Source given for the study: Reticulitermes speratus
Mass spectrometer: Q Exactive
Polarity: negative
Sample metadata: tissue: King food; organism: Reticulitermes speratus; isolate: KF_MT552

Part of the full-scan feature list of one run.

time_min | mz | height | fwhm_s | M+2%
3.70 | 375.166 | 1.1e4 | 10 | -
3.73 | 531.319 | 5.8e4 | 9 | -
3.73 | 297.901 | 1.5e4 | 17 | -
3.76 | 277.145 | 2.3e4 | 28 | -
3.76 | 291.911 | 1.3e4 | 22 | -
3.76 | 468.833 | 1.3e4 | 33 | -
3.76 | 379.878 | 1.2e4 | 27 | -
3.80 | 486.789 | 3.1e4 | 10 | -
3.80 | 324.909 | 1.5e4 | 12 | -
3.80 | 450.845 | 1.4e4 | 31 | -
3.80 | 254.939 | 1.2e4 | 8 | -
3.84 | 349.905 | 2.5e4 | 29 | -
3.84 | 496.159 | 1.3e4 | 14 | -
3.87 | 313.054 | 2.6e4 | 6 | -
3.87 | 351.049 | 2.2e4 | 111 | -
3.87 | 369.878 | 1.9e4 | 51 | -
3.87 | 310.966 | 1.8e4 | 86 | -
3.87 | 231.871 | 1.8e4 | 40 | -
3.87 | 329.857 | 1.6e4 | 130 | -
3.87 | 226.918 | 1.6e4 | 45 | -
3.87 | 246.886 | 1.5e4 | 54 | -
3.87 | 446.829 | 1.4e4 | 18 | -
3.87 | 497.814 | 1.3e4 | 33 | -
3.87 | 309.870 | 1.2e4 | 27 | -
3.87 | 277.012 | 1.1e4 | 22 | -
3.91 | 406.864 | 1.6e4 | 20 | -
3.94 | 405.906 | 3.2e4 | 88 | -
3.94 | 317.880 | 1.8e4 | 89 | -
3.94 | 337.953 | 1.4e4 | 50 | -
3.94 | 526.810 | 1.0e4 | 16 | -
3.97 | 466.790 | 1.9e4 | 22 | -
4.00 | 357.925 | 1.7e4 | 57 | -
4.00 | 381.878 | 1.5e4 | 28 | -
4.00 | 371.841 | 1.4e4 | 17 | -
4.00 | 463.793 | 1.1e4 | 17 | -
4.03 | 314.851 | 2.7e4 | 37 | -
4.03 | 292.919 | 1.8e4 | 14 | -
4.03 | 260.916 | 1.7e4 | 37 | -
4.03 | 334.916 | 1.1e4 | 26 | -
4.03 | 317.124 | 9.8e3 | 20 | -
4.03 | 396.911 | 9.5e3 | 22 | -
4.07 | 257.176 | 3.9e4 | 9 | -
4.07 | 316.849 | 1.3e4 | 33 | -
4.07 | 264.964 | 1.2e4 | 39 | -
4.07 | 281.926 | 1.2e4 | 18 | -
4.07 | 237.888 | 1.0e4 | 17 | -
4.07 | 251.982 | 8.9e3 | 15 | -
4.10 | 467.787 | 5.5e4 | 13 | -
4.10 | 395.781 | 2.5e4 | 20 | -
4.10 | 391.873 | 1.8e4 | 14 | -
4.10 | 329.234 | 1.4e4 | 28 | -
4.10 | 521.815 | 1.3e4 | 17 | -
4.10 | 493.820 | 1.3e4 | 25 | -
4.10 | 245.856 | 1.1e4 | 24 | -
4.10 | 311.834 | 1.0e4 | 31 | -
4.10 | 289.130 | 1.0e4 | 15 | -
4.14 | 459.783 | 1.8e4 | 18 | -
4.14 | 297.959 | 1.7e4 | 11 | -
4.14 | 382.875 | 1.5e4 | 27 | -
4.14 | 308.906 | 1.5e4 | 60 | -
4.14 | 339.828 | 1.5e4 | 27 | -
4.14 | 480.991 | 1.4e4 | 18 | -
4.14 | 325.184 | 1.3e4 | 19 | -
4.14 | 329.161 | 1.3e4 | 30 | -
4.14 | 379.878 | 1.3e4 | 23 | -
4.14 | 310.858 | 1.2e4 | 18 | -
4.14 | 277.937 | 1.2e4 | 17 | -
4.14 | 327.956 | 1.1e4 | 19 | -
4.14 | 273.135 | 1.1e4 | 14 | -
4.18 | 321.885 | 1.7e4 | 14 | -
4.18 | 371.902 | 1.1e4 | 17 | -
4.18 | 337.877 | 1.1e4 | 14 | -
4.18 | 223.963 | 9.8e3 | 13 | -
4.18 | 224.965 | 9.6e3 | 23 | -
4.21 | 349.859 | 2.4e4 | 13 | -
4.21 | 259.022 | 2.3e4 | 23 | -
4.21 | 278.987 | 1.5e4 | 29 | -
4.21 | 225.960 | 1.3e4 | 56 | -
4.24 | 436.866 | 1.6e4 | 14 | -
4.24 | 241.144 | 1.2e4 | 17 | -
4.24 | 323.873 | 1.1e4 | 27 | -
4.28 | 232.897 | 2.8e4 | 72 | -
4.28 | 387.834 | 2.4e4 | 220 | -
4.28 | 320.951 | 2.1e4 | 74 | -
4.28 | 276.907 | 2.1e4 | 210 | -
4.28 | 337.889 | 2.1e4 | 31 | -
4.28 | 550.800 | 1.8e4 | 25 | -
4.28 | 254.939 | 1.6e4 | 21 | -
4.28 | 483.797 | 1.6e4 | 19 | -
4.28 | 247.963 | 1.4e4 | 27 | -
4.28 | 353.896 | 1.2e4 | 12 | -
4.31 | 250.908 | 2.0e4 | 163 | -
4.31 | 299.961 | 1.4e4 | 196 | -
4.31 | 353.883 | 1.3e4 | 12 | -
4.31 | 323.910 | 1.3e4 | 23 | -
4.34 | 376.891 | 1.8e4 | 101 | -
4.34 | 324.892 | 1.0e4 | 23 | -
4.34 | 278.875 | 9.0e3 | 18 | -
4.38 | 258.959 | 1.4e4 | 87 | -
4.38 | 480.817 | 1.2e4 | 16 | -
4.38 | 323.029 | 1.1e4 | 23 | -
4.38 | 296.913 | 1.0e4 | 23 | -
4.41 | 390.241 | 2.8e4 | 8 | -
4.41 | 343.213 | 1.8e4 | 8 | -
4.41 | 245.103 | 9.7e3 | 31 | -
4.45 | 471.832 | 3.5e4 | 95 | -
4.45 | 237.907 | 1.2e4 | 43 | -
4.45 | 419.193 | 1.1e4 | 19 | -
4.45 | 349.859 | 1.0e4 | 13 | -
4.45 | 321.885 | 1.0e4 | 13 | -
4.48 | 419.895 | 2.5e4 | 87 | -
4.48 | 260.902 | 1.8e4 | 31 | -
4.48 | 385.834 | 1.7e4 | 83 | -
4.48 | 369.132 | 1.3e4 | 44 | -
4.48 | 313.166 | 1.3e4 | 20 | -
4.48 | 237.888 | 1.2e4 | 29 | -
4.48 | 231.871 | 1.1e4 | 10 | -
4.51 | 496.790 | 5.8e4 | 8 | -
4.51 | 274.859 | 5.2e4 | 8 | -
4.51 | 539.788 | 4.9e4 | 8 | -
4.51 | 304.870 | 4.7e4 | 17 | -
4.51 | 652.723 | 3.9e4 | 13 | -
4.51 | 292.958 | 3.2e4 | 59 | -
4.51 | 466.835 | 3.1e4 | 35 | -
4.51 | 467.786 | 3.1e4 | 15 | -
4.51 | 479.803 | 2.8e4 | 15 | -
4.51 | 391.872 | 2.6e4 | 15 | -
4.51 | 455.803 | 2.6e4 | 29 | -
4.51 | 290.941 | 2.4e4 | 25 | -
4.51 | 308.858 | 2.3e4 | 29 | -
4.51 | 380.866 | 2.2e4 | 39 | -
4.51 | 451.845 | 2.2e4 | 10 | -
4.51 | 379.865 | 2.0e4 | 12 | -
4.51 | 275.036 | 2.0e4 | 21 | -
4.51 | 346.864 | 1.9e4 | 19 | -
4.51 | 330.886 | 1.9e4 | 29 | -
4.51 | 230.986 | 1.8e4 | 29 | -
4.51 | 244.985 | 1.8e4 | 51 | -
4.51 | 226.917 | 1.7e4 | 43 | -
4.51 | 324.859 | 1.7e4 | 33 | -
4.51 | 251.982 | 1.6e4 | 27 | -
4.51 | 303.989 | 1.5e4 | 72 | -
4.51 | 223.028 | 1.4e4 | 12 | -
4.55 | 234.913 | 1.7e4 | 39 | -
4.55 | 273.098 | 1.3e4 | 20 | -
4.58 | 375.167 | 1.2e4 | 25 | -
4.58 | 297.901 | 1.2e4 | 93 | -
4.58 | 243.160 | 1.0e4 | 10 | -
4.62 | 249.150 | 2.1e4 | 19 | -
4.62 | 406.864 | 1.2e4 | 33 | -
4.66 | 239.129 | 1.4e4 | 13 | -
4.66 | 449.847 | 9.6e3 | 13 | -
4.69 | 340.890 | 1.7e4 | 42 | -
4.69 | 350.875 | 1.5e4 | 14 | -
4.69 | 337.863 | 1.5e4 | 57 | -
4.69 | 324.908 | 1.1e4 | 16 | -
4.69 | 242.887 | 9.9e3 | 22 | -
4.73 | 262.912 | 1.3e4 | 144 | -
4.73 | 334.916 | 1.0e4 | 18 | -
4.76 | 382.001 | 1.1e4 | 16 | -
4.76 | 315.145 | 1.1e4 | 10 | -
4.76 | 346.056 | 1.0e4 | 10 | -
4.79 | 291.911 | 1.4e4 | 55 | -
4.79 | 344.853 | 1.3e4 | 29 | -
4.79 | 452.844 | 1.1e4 | 16 | -
4.79 | 237.924 | 1.0e4 | 38 | -
4.82 | 277.937 | 1.0e4 | 18 | -
4.82 | 237.055 | 9.1e3 | 31 | -
4.86 | 481.282 | 3.3e4 | 18 | -
4.86 | 361.011 | 1.6e4 | 39 | -
4.86 | 251.148 | 1.5e4 | 155 | -
4.86 | 300.049 | 1.4e4 | 84 | -
4.86 | 349.826 | 1.4e4 | 58 | -
4.86 | 336.880 | 9.1e3 | 36 | -
4.86 | 283.929 | 8.9e3 | 14 | -
4.89 | 419.895 | 2.0e4 | 112 | -
4.89 | 272.959 | 1.6e4 | 24 | -
4.89 | 468.818 | 1.5e4 | 41 | -
4.89 | 344.980 | 1.3e4 | 37 | -
4.89 | 257.857 | 1.2e4 | 41 | -
4.89 | 239.129 | 9.4e3 | 54 | -
4.96 | 483.297 | 3.8e4 | 12 | -
4.96 | 312.913 | 1.7e4 | 70 | -
4.96 | 346.890 | 1.6e4 | 35 | -
4.96 | 310.966 | 1.6e4 | 64 | -
4.96 | 468.834 | 1.4e4 | 19 | -
4.96 | 248.901 | 1.1e4 | 32 | -
5.03 | 311.223 | 3.4e4 | 14 | -
5.03 | 293.176 | 2.1e4 | 14 | -
5.03 | 383.857 | 1.1e4 | 47 | -
5.06 | 262.908 | 2.0e4 | 10 | -
5.06 | 369.878 | 1.6e4 | 28 | -
5.06 | 299.882 | 1.4e4 | 78 | -
5.06 | 328.843 | 1.2e4 | 34 | -
5.06 | 273.134 | 9.0e3 | 18 | -
5.09 | 479.804 | 1.9e4 | 56 | -
5.09 | 457.786 | 1.7e4 | 21 | -
5.09 | 237.888 | 1.4e4 | 22 | -
5.09 | 281.926 | 1.2e4 | 39 | -
5.09 | 299.114 | 1.1e4 | 26 | -
5.13 | 292.919 | 1.6e4 | 22 | -
5.13 | 346.056 | 1.4e4 | 10 | -
5.13 | 299.150 | 1.3e4 | 66 | -
5.13 | 297.959 | 1.1e4 | 18 | -
5.13 | 364.876 | 9.6e3 | 14 | -
5.16 | 277.904 | 1.6e4 | 128 | -
5.16 | 335.862 | 1.3e4 | 14 | -
5.16 | 389.182 | 1.2e4 | 31 | -
5.16 | 408.861 | 1.2e4 | 21 | -
5.16 | 323.029 | 1.1e4 | 20 | -
5.16 | 241.946 | 1.1e4 | 30 | -
5.16 | 231.006 | 1.1e4 | 36 | -
5.20 | 308.906 | 1.4e4 | 121 | -
5.20 | 311.834 | 1.4e4 | 15 | -
5.20 | 449.847 | 1.3e4 | 17 | -
5.20 | 329.161 | 1.2e4 | 68 | -
5.20 | 301.130 | 1.1e4 | 27 | -
5.23 | 313.239 | 5.6e4 | 12 | -
5.23 | 335.223 | 2.1e4 | 8 | -
5.23 | 373.151 | 1.2e4 | 30 | -
5.23 | 440.828 | 1.2e4 | 30 | -
5.23 | 224.965 | 1.2e4 | 52 | -
5.23 | 273.098 | 1.2e4 | 20 | -
5.23 | 315.145 | 1.1e4 | 22 | -
5.23 | 324.903 | 9.6e3 | 15 | -
5.23 | 246.965 | 8.9e3 | 16 | -
5.27 | 317.880 | 1.6e4 | 32 | -
5.27 | 246.886 | 1.5e4 | 48 | -
5.27 | 275.036 | 1.3e4 | 79 | -
5.30 | 245.103 | 1.4e4 | 32 | -
5.30 | 324.859 | 9.9e3 | 19 | -
5.33 | 360.882 | 1.7e4 | 48 | -
5.33 | 334.916 | 1.6e4 | 23 | -
5.33 | 313.872 | 1.5e4 | 13 | -
5.33 | 359.871 | 1.5e4 | 50 | -
5.33 | 310.858 | 1.4e4 | 18 | -
5.33 | 259.119 | 9.8e3 | 13 | -
5.36 | 424.819 | 1.9e4 | 185 | -
5.36 | 274.937 | 1.4e4 | 39 | -
5.36 | 345.156 | 1.1e4 | 19 | -
5.38 | 266.952 | 4.8e4 | 357 | -
5.38 | 283.192 | 1.2e4 | 34 | -
5.38 | 294.955 | 1.2e4 | 40 | -
5.38 | 238.937 | 1.2e4 | 43 | -
5.38 | 331.140 | 1.2e4 | 13 | -
5.38 | 382.000 | 1.1e4 | 7 | -
5.38 | 403.198 | 9.8e3 | 13 | -
5.38 | 372.902 | 9.1e3 | 13 | -
5.38 | 226.918 | 9.1e3 | 19 | -
5.41 | 453.859 | 2.4e4 | 62 | -
5.41 | 271.192 | 2.1e4 | 12 | -
5.41 | 457.836 | 1.7e4 | 25 | -
5.41 | 287.114 | 1.1e4 | 25 | -
5.41 | 353.896 | 1.1e4 | 14 | -
5.41 | 283.929 | 1.1e4 | 22 | -
5.41 | 342.118 | 1.1e4 | 21 | -
5.41 | 223.963 | 9.4e3 | 15 | -
5.45 | 303.989 | 1.7e4 | 14 | -
5.45 | 287.941 | 1.4e4 | 34 | -
5.45 | 480.991 | 1.3e4 | 30 | -
5.48 | 452.845 | 1.9e4 | 27 | -
5.48 | 392.870 | 1.7e4 | 12 | -
5.48 | 419.193 | 1.3e4 | 30 | -
5.48 | 380.866 | 8.9e3 | 16 | -
5.52 | 327.877 | 5.4e4 | 127 | -
5.52 | 221.024 | 4.9e4 | 12 | -
5.52 | 320.950 | 4.3e4 | 14 | -
5.52 | 288.928 | 2.9e4 | 8 | -
5.52 | 242.976 | 2.6e4 | 12 | -
5.52 | 317.124 | 2.5e4 | 14 | -
5.52 | 257.857 | 2.2e4 | 16 | -
5.56 | 459.783 | 1.7e4 | 21 | -
5.56 | 324.909 | 1.3e4 | 20 | -
5.56 | 262.912 | 1.1e4 | 39 | -
5.59 | 340.891 | 1.8e4 | 46 | -
5.59 | 321.872 | 1.7e4 | 101 | -
5.59 | 279.908 | 1.1e4 | 25 | -
5.59 | 292.897 | 1.0e4 | 18 | -
5.62 | 337.889 | 1.1e4 | 23 | -
5.62 | 306.928 | 1.0e4 | 24 | -
5.65 | 308.936 | 5.6e4 | 355 | -
5.65 | 382.875 | 1.7e4 | 66 | -
5.65 | 317.917 | 1.7e4 | 97 | -
5.65 | 349.826 | 1.5e4 | 18 | -
5.65 | 245.103 | 1.3e4 | 16 | -
5.65 | 473.827 | 1.2e4 | 16 | -
5.65 | 496.158 | 1.1e4 | 20 | -
5.65 | 231.871 | 1.1e4 | 97 | -
5.68 | 321.885 | 1.4e4 | 46 | -
5.68 | 343.894 | 1.4e4 | 18 | -
5.68 | 324.902 | 1.1e4 | 10 | -
5.68 | 273.098 | 9.5e3 | 16 | -
5.68 | 286.910 | 9.3e3 | 22 | -
5.68 | 246.965 | 9.2e3 | 18 | -
5.68 | 438.836 | 8.9e3 | 21 | -
5.72 | 278.853 | 1.6e4 | 97 | -
5.72 | 222.984 | 9.2e3 | 20 | -
5.76 | 245.983 | 1.7e4 | 111 | -
5.76 | 317.848 | 1.6e4 | 51 | -
5.76 | 355.863 | 1.6e4 | 16 | -
5.76 | 249.971 | 1.1e4 | 12 | -
5.76 | 301.129 | 1.0e4 | 32 | -
5.76 | 289.129 | 1.0e4 | 14 | -
5.79 | 328.904 | 2.0e4 | 204 | -
5.79 | 337.953 | 1.4e4 | 87 | -
5.79 | 224.965 | 1.1e4 | 22 | -
5.79 | 406.864 | 1.0e4 | 27 | -
5.79 | 309.957 | 1.0e4 | 22 | -
5.79 | 347.171 | 9.0e3 | 20 | -
5.83 | 525.809 | 5.7e4 | 8 | -
5.83 | 539.789 | 5.7e4 | 10 | -
5.83 | 304.870 | 2.6e4 | 16 | -
5.83 | 441.787 | 2.0e4 | 22 | -
5.83 | 254.976 | 1.9e4 | 146 | -
5.83 | 388.875 | 1.8e4 | 18 | -
5.83 | 385.834 | 1.7e4 | 16 | -
5.83 | 262.858 | 1.6e4 | 43 | -
5.83 | 346.865 | 1.6e4 | 30 | -
5.83 | 344.866 | 1.4e4 | 12 | -
5.83 | 292.919 | 1.4e4 | 30 | -
5.83 | 391.873 | 1.3e4 | 14 | -
5.83 | 336.880 | 1.3e4 | 18 | -
5.83 | 357.925 | 1.3e4 | 16 | -
5.83 | 339.828 | 1.2e4 | 32 | -
5.83 | 354.859 | 1.1e4 | 18 | -
5.83 | 324.859 | 1.1e4 | 22 | -
5.83 | 226.917 | 1.1e4 | 22 | -
5.83 | 238.937 | 9.7e3 | 12 | -
5.86 | 285.207 | 1.3e4 | 26 | -
5.89 | 251.982 | 1.4e4 | 22 | -
5.89 | 342.118 | 1.3e4 | 16 | -
5.89 | 444.183 | 1.2e4 | 12 | -
5.89 | 231.087 | 1.0e4 | 16 | -
5.92 | 307.159 | 4.6e4 | 9 | -
5.92 | 311.834 | 1.5e4 | 22 | -
5.92 | 361.151 | 1.4e4 | 16 | -
5.99 | 456.077 | 4.4e4 | 11 | -
5.99 | 313.872 | 1.9e4 | 175 | -
5.99 | 457.836 | 1.4e4 | 23 | -
5.99 | 408.862 | 1.3e4 | 19 | -
6.02 | 413.079 | 4.5e4 | 9 | -
6.02 | 391.271 | 3.0e4 | 23 | -
6.02 | 442.097 | 3.0e4 | 9 | -
6.02 | 350.126 | 2.4e4 | 11 | -
6.02 | 256.893 | 1.9e4 | 73 | -
6.02 | 291.865 | 1.6e4 | 44 | -
6.02 | 249.149 | 1.1e4 | 26 | -
6.06 | 365.073 | 4.9e4 | 9 | -
6.06 | 466.835 | 2.2e4 | 85 | -
6.06 | 335.862 | 1.7e4 | 24 | -
6.06 | 606.075 | 1.4e4 | 36 | -
6.06 | 467.836 | 1.4e4 | 41 | -
6.06 | 255.935 | 1.1e4 | 34 | -
6.10 | 312.913 | 2.1e4 | 40 | -
6.10 | 297.827 | 1.6e4 | 53 | -
6.10 | 241.892 | 1.2e4 | 91 | -
6.10 | 242.887 | 1.2e4 | 81 | -
6.13 | 324.846 | 1.7e4 | 171 | -
6.13 | 344.979 | 1.5e4 | 36 | -
6.13 | 225.960 | 1.4e4 | 58 | -
6.13 | 262.912 | 1.3e4 | 13 | -
6.13 | 257.103 | 1.3e4 | 140 | -
6.13 | 308.858 | 1.2e4 | 51 | -
6.13 | 299.150 | 1.2e4 | 20 | -
6.16 | 457.786 | 1.7e4 | 26 | -
6.16 | 274.937 | 1.5e4 | 38 | -
6.16 | 379.867 | 1.4e4 | 13 | -
6.16 | 403.198 | 1.3e4 | 58 | -
6.16 | 317.124 | 1.2e4 | 15 | -
6.16 | 343.140 | 1.1e4 | 20 | -
6.19 | 346.056 | 2.1e4 | 87 | -
6.19 | 254.939 | 1.9e4 | 147 | -
6.19 | 660.711 | 1.8e4 | 21 | -
6.19 | 334.916 | 1.7e4 | 30 | -
6.19 | 480.991 | 1.5e4 | 27 | -
6.19 | 397.869 | 1.5e4 | 47 | -
6.19 | 417.214 | 1.0e4 | 13 | -
6.22 | 360.882 | 1.6e4 | 29 | -
6.22 | 452.844 | 1.1e4 | 10 | -
6.29 | 407.862 | 2.7e4 | 12 | -
6.29 | 257.959 | 2.1e4 | 13 | -
6.29 | 331.140 | 1.6e4 | 23 | -
6.29 | 310.966 | 1.4e4 | 33 | -
6.29 | 346.890 | 9.6e3 | 14 | -
6.32 | 280.941 | 5.8e4 | 561 | -
6.32 | 336.859 | 3.6e4 | 12 | -
6.32 | 375.844 | 3.1e4 | 11 | -
6.32 | 285.207 | 1.7e4 | 17 | -
6.32 | 505.803 | 1.5e4 | 17 | -
6.32 | 324.908 | 1.4e4 | 55 | -
6.32 | 280.968 | 1.2e4 | 36 | -
6.32 | 450.847 | 1.2e4 | 14 | -
6.32 | 294.955 | 1.0e4 | 27 | -
6.32 | 449.847 | 9.8e3 | 10 | -
6.32 | 352.837 | 9.7e3 | 43 | -
6.36 | 468.818 | 1.4e4 | 16 | -
6.36 | 283.192 | 1.4e4 | 19 | -
6.36 | 337.877 | 1.3e4 | 19 | -
6.36 | 494.792 | 1.1e4 | 17 | -
6.36 | 281.926 | 1.1e4 | 10 | -
